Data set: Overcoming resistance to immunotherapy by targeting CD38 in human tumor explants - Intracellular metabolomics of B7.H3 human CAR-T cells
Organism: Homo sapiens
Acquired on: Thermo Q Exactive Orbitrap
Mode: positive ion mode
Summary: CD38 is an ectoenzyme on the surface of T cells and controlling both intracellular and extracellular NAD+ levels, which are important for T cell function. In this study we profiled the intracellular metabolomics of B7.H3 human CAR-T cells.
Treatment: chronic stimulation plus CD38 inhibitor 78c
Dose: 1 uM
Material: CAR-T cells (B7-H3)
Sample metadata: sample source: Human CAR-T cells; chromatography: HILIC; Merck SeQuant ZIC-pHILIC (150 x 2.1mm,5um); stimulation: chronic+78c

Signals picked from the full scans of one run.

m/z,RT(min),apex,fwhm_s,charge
89.071,15.11,2.1e6,41,-
257.933,15.41,9.8e5,19,-
262.888,15.41,4.6e5,22,-
284.870,15.47,3.7e5,20,-
236.124,15.51,2.8e5,25,-
152.048,15.53,6.9e5,206,-
168.139,15.53,6.2e5,527,-
173.117,15.53,2.6e5,206,-
226.180,15.53,2.6e5,196,-
119.082,15.57,2.2e6,28,1
114.092,15.57,2.2e6,169,-
136.062,15.71,3.5e5,256,-
261.121,16.12,5.1e5,182,-
236.124,16.14,3.8e5,24,-
98.071,16.24,1.0e6,7,-
351.938,16.71,3.2e5,189,-
200.201,16.89,1.2e6,55,1
146.154,16.89,3.4e5,408,-
164.103,16.91,7.6e5,36,1
143.040,17.07,9.8e5,201,-
244.933,17.07,2.9e5,260,-
119.040,17.07,2.7e5,137,-
75.055,17.15,3.9e5,18,-
198.001,17.17,2.5e5,190,-
88.076,17.25,1.7e6,509,1
165.080,17.31,3.6e5,13,-
114.092,17.33,1.8e6,11,-
374.904,17.37,4.7e5,100,1
194.118,17.37,3.8e5,11,-
148.061,17.38,8.9e5,36,1
197.017,17.38,2.8e5,178,-
297.960,17.38,2.5e5,129,-
165.077,17.40,3.2e5,10,-
269.061,17.42,6.9e5,27,-
105.066,17.42,4.2e5,25,-
243.064,17.42,2.6e5,19,-
296.926,17.46,2.7e5,50,-
344.892,17.46,2.3e5,48,1
266.915,17.50,2.6e5,20,-
135.077,17.54,1.0e6,24,1
88.076,17.54,8.4e5,8,-
166.085,17.54,7.3e5,22,-
710.078,17.54,2.6e5,7,-
147.077,17.56,3.0e5,40,-
132.102,17.64,2.1e6,7,-
191.084,17.64,3.2e5,25,-
250.178,17.64,3.2e5,14,-
147.169,17.64,2.4e5,58,-
194.115,17.66,1.3e6,14,-
128.992,17.78,1.2e6,15,-
488.843,17.80,6.4e5,17,-
106.972,17.80,5.2e5,24,-
142.967,17.80,2.6e5,21,-
425.868,17.81,8.5e5,18,-
403.886,17.81,8.2e5,19,-
932.703,17.81,6.2e5,15,-
404.887,17.81,4.9e5,21,-
274.890,17.81,4.2e5,25,-
168.953,17.81,3.9e5,10,-
678.771,17.81,2.9e5,16,-
695.851,17.81,2.8e5,15,-
302.905,17.81,2.6e5,23,-
128.938,17.83,8.9e5,11,-
274.898,17.83,8.7e5,21,-
128.967,17.83,6.6e5,21,-
170.950,17.83,6.3e5,19,-
554.815,17.83,6.2e5,13,-
864.785,17.83,4.9e5,18,-
426.869,17.83,4.7e5,14,-
937.776,17.83,4.2e5,14,-
801.815,17.83,4.0e5,16,-
561.829,17.83,3.8e5,17,-
286.928,17.83,3.6e5,28,-
209.973,17.83,3.5e5,19,-
128.942,17.83,3.3e5,9,-
378.880,17.83,2.5e5,11,-
128.993,17.85,1.4e6,19,-
853.794,17.85,8.9e5,11,-
358.918,17.85,8.4e5,22,-
128.962,17.85,7.6e5,24,-
234.928,17.85,7.4e5,16,-
791.793,17.85,6.3e5,17,-
707.811,17.85,5.2e5,21,-
897.757,17.85,4.1e5,13,-
550.839,17.85,3.9e5,17,-
234.821,17.85,3.6e5,17,-
740.785,17.85,3.1e5,15,-
848.720,17.85,2.6e5,21,-
694.848,17.87,1.5e6,17,-
844.776,17.87,1.4e6,15,-
727.821,17.87,8.6e5,14,-
802.784,17.87,8.0e5,9,-
169.980,17.87,6.6e5,24,-
866.759,17.87,6.0e5,15,-
643.838,17.87,6.0e5,13,-
541.821,17.87,5.4e5,13,-
593.807,17.87,5.0e5,11,-
317.916,17.87,4.7e5,14,-
729.793,17.87,4.3e5,17,-
466.842,17.87,3.9e5,19,-
721.778,17.87,3.9e5,9,-
186.957,17.87,3.1e5,22,-
760.793,17.89,2.1e6,15,-
764.739,17.89,1.9e6,17,1
610.865,17.89,1.6e6,17,-
928.759,17.89,1.3e6,15,-
968.777,17.89,1.3e6,15,-
778.830,17.89,1.1e6,17,-
769.812,17.89,8.7e5,13,-
811.803,17.89,7.8e5,13,-
990.759,17.89,7.0e5,14,-
749.802,17.89,6.3e5,10,-
612.838,17.89,6.2e5,8,-
862.812,17.89,5.9e5,16,-
685.829,17.89,5.6e5,18,-
842.803,17.89,5.6e5,11,-
910.721,17.89,4.6e5,17,-
104.008,17.89,4.5e5,16,-
292.921,17.89,4.3e5,18,-
758.820,17.89,4.0e5,17,-
888.740,17.89,3.9e5,7,-
442.901,17.89,3.6e5,23,-
166.975,17.89,3.4e5,28,-
497.856,17.89,2.6e5,9,-
413.266,17.89,2.4e5,8,-
242.284,17.91,1.3e6,21,1
742.758,17.91,1.3e6,17,-
105.042,17.91,1.1e6,21,-
212.033,17.91,9.5e5,26,-
780.803,17.91,8.4e5,18,-
875.776,17.91,6.8e5,13,-
665.820,17.91,6.3e5,19,-
917.768,17.91,5.9e5,11,-
634.820,17.91,5.5e5,14,-
954.685,17.91,5.3e5,15,-
895.785,17.91,5.1e5,16,-
539.847,17.91,4.5e5,16,-
946.793,17.91,4.5e5,13,-
583.811,17.91,4.2e5,8,-
711.756,17.91,4.2e5,15,-
504.850,17.91,3.6e5,15,-
824.764,17.91,3.1e5,7,-
248.931,17.91,3.0e5,23,-
84.964,17.91,2.7e5,18,-
559.856,17.91,2.6e5,10,-
528.888,17.91,2.6e5,19,-
423.881,17.91,2.3e5,14,-
234.077,17.93,2.1e6,50,-
804.758,17.93,2.0e6,18,-
128.947,17.93,1.5e6,21,-
698.766,17.93,1.5e6,16,1
826.740,17.93,1.3e6,14,-
128.916,17.93,1.2e6,15,-
274.926,17.93,1.0e6,18,-
234.908,17.93,9.5e5,13,-
833.785,17.93,6.9e5,14,-
605.793,17.93,6.9e5,14,-
718.802,17.93,6.7e5,15,-
696.820,17.93,6.4e5,14,-
623.829,17.93,6.0e5,13,-
601.848,17.93,6.0e5,16,-
771.784,17.93,5.3e5,13,-
637.796,17.93,5.3e5,16,-
594.805,17.93,5.0e5,13,-
625.788,17.93,5.0e5,15,-
102.974,17.93,4.8e5,13,-
687.802,17.93,4.7e5,11,-
866.728,17.93,4.7e5,11,-
519.839,17.93,4.5e5,13,-
667.793,17.93,4.5e5,17,-
950.738,17.93,4.4e5,21,-
572.807,17.93,4.3e5,13,-
357.909,17.93,4.1e5,13,-
532.834,17.93,3.4e5,14,-
499.829,17.93,3.3e5,19,-
886.764,17.93,2.4e5,18,-
234.930,17.95,1.2e6,18,-
581.838,17.95,7.7e5,14,-
128.938,17.95,7.5e5,11,-
531.833,17.95,5.8e5,17,-
656.802,17.95,4.5e5,6,-
855.766,17.95,4.3e5,19,-
870.702,17.95,3.7e5,18,-
168.952,17.95,3.7e5,9,-
527.888,17.95,3.4e5,17,-
761.796,17.95,3.4e5,8,-
235.013,17.95,3.1e5,21,-
751.775,17.95,2.3e5,13,-
128.961,17.97,1.8e6,10,-
128.964,17.97,6.3e5,16,-
168.954,17.97,4.7e5,9,-
885.797,17.97,3.9e5,15,-
926.785,17.97,2.8e5,13,-
274.788,17.97,2.3e5,22,-
128.970,17.99,8.0e5,21,-
128.994,17.99,7.4e5,6,-
674.838,17.99,3.7e5,17,-
169.950,18.01,8.3e5,23,-
234.934,18.01,4.1e5,25,-
102.974,18.01,2.9e5,7,-
813.777,18.02,2.8e5,7,-
180.964,18.08,6.3e5,39,-
128.144,18.08,2.3e5,72,-
484.896,18.12,2.5e5,21,-
124.087,18.16,1.7e6,5,-
186.944,18.16,3.3e5,6,-
226.937,18.16,2.9e5,5,-
292.908,18.16,2.6e5,6,-
140.972,18.18,6.0e5,28,-
163.072,18.18,2.6e5,54,-
356.856,18.24,1.3e6,18,-
418.857,18.24,2.8e5,18,-
440.839,18.24,2.8e5,15,-
396.849,18.26,1.1e6,16,1
462.821,18.26,7.0e5,16,-
334.874,18.26,4.8e5,15,-
502.813,18.26,4.6e5,13,-
568.785,18.26,4.5e5,14,-
101.071,18.26,3.0e5,8,-
524.821,18.26,2.3e5,14,-
184.920,18.28,1.5e6,17,-
143.040,18.28,4.9e5,11,-
224.913,18.28,2.6e5,19,-
268.902,18.30,2.9e5,17,-
78.956,18.31,1.1e6,18,-
250.051,18.35,2.0e6,29,1
372.830,18.35,6.5e5,20,-
412.823,18.35,5.4e5,18,-
478.795,18.35,4.2e5,18,-
202.217,18.37,2.0e6,125,1
266.866,18.37,1.2e6,19,-
306.858,18.37,1.0e6,19,-
202.180,18.37,5.6e5,118,-
94.930,18.37,5.4e5,14,-
129.139,18.37,3.8e5,113,-
210.089,18.37,3.8e5,24,-
146.154,18.37,3.5e5,121,-
125.071,18.37,2.6e5,120,-
146.981,18.37,2.4e5,40,-
200.894,18.39,4.2e5,18,-
176.876,18.45,4.7e5,13,-
282.840,18.45,4.3e5,13,-
322.832,18.47,4.1e5,13,-
388.804,18.47,3.2e5,16,-
428.797,18.47,2.7e5,16,-
168.139,18.66,4.4e5,111,-
155.107,18.72,2.8e5,111,-
228.196,18.74,4.8e5,110,-
142.123,18.74,2.6e5,125,-
124.087,18.92,1.8e6,5,1
98.071,18.92,7.9e5,7,-
186.944,18.92,2.5e5,34,-
104.071,19.02,9.0e5,12,-
128.107,19.02,3.7e5,110,-
98.071,19.12,5.0e5,5,-
83.061,19.26,2.0e6,6,-
88.076,19.26,1.2e6,40,1
74.097,19.26,6.5e5,65,-
105.042,19.26,4.2e5,7,-
343.145,19.30,6.7e5,27,2
173.137,19.42,2.4e5,109,-
109.101,19.51,3.5e5,111,-
276.196,19.63,2.3e5,110,1
131.163,19.75,2.7e5,25,-
170.118,19.75,2.5e5,110,-
136.062,19.75,2.3e5,120,-
152.047,19.77,6.0e5,111,1
114.092,19.81,1.7e6,51,1
143.040,19.81,1.7e6,53,1
239.139,19.81,1.5e6,100,-
104.071,19.81,1.5e6,25,1
119.040,19.81,6.1e5,25,-
190.108,19.81,5.3e5,53,1
296.926,19.81,4.9e5,81,-
194.118,19.81,3.8e5,44,-
297.960,19.83,3.5e5,45,-
123.040,19.89,8.2e5,45,1
164.067,19.89,3.1e5,95,-
139.018,19.89,2.4e5,92,-
194.085,19.93,7.1e5,53,-
198.001,19.93,4.1e5,45,-
241.155,19.93,3.0e5,103,-
233.968,19.93,2.3e5,44,-
